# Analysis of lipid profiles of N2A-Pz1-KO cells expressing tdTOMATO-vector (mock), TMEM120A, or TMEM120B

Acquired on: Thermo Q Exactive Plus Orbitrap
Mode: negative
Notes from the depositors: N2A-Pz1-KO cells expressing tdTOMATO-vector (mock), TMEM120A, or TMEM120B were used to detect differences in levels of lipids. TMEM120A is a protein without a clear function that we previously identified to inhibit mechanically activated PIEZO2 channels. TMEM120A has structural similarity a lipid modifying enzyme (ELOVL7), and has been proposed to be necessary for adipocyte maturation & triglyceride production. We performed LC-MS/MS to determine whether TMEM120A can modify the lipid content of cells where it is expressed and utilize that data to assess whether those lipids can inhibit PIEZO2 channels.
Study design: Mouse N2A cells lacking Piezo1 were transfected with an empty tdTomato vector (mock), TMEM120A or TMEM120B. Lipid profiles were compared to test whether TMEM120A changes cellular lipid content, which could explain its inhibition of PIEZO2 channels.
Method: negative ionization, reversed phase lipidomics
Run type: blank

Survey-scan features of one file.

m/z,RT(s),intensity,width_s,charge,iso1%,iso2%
218.999,1418,6.0e4,4,-,-,-
212.998,1419,3.0e4,3,-,-,-
253.013,1419,2.9e4,8,-,-,-
216.977,1420,3.0e4,7,-,-,-
243.973,1422,2.6e4,7,-,-,-
253.013,1423,2.9e4,6,-,-,-
216.901,1424,2.4e4,10,-,-,-
212.998,1424,3.5e4,6,-,-,-
241.968,1425,2.8e4,11,-,-,-
294.954,1427,5.0e4,25,-,-,-
216.977,1427,2.9e4,6,-,-,-
243.973,1427,2.5e4,4,-,-,-
217.105,1428,2.3e4,8,-,-,-
235.974,1429,7.1e4,2,-,-,-
294.954,1429,5.1e4,11,-,-,-
216.977,1430,4.0e4,8,-,-,-
243.973,1430,2.0e4,4,-,-,-
235.974,1432,6.3e4,4,-,-,-
212.998,1432,3.1e4,3,-,-,-
216.901,1433,2.3e4,7,-,-,-
252.016,1435,1.9e4,4,-,-,-
212.998,1437,3.2e4,4,-,-,-
212.998,1439,3.5e4,3,-,-,-
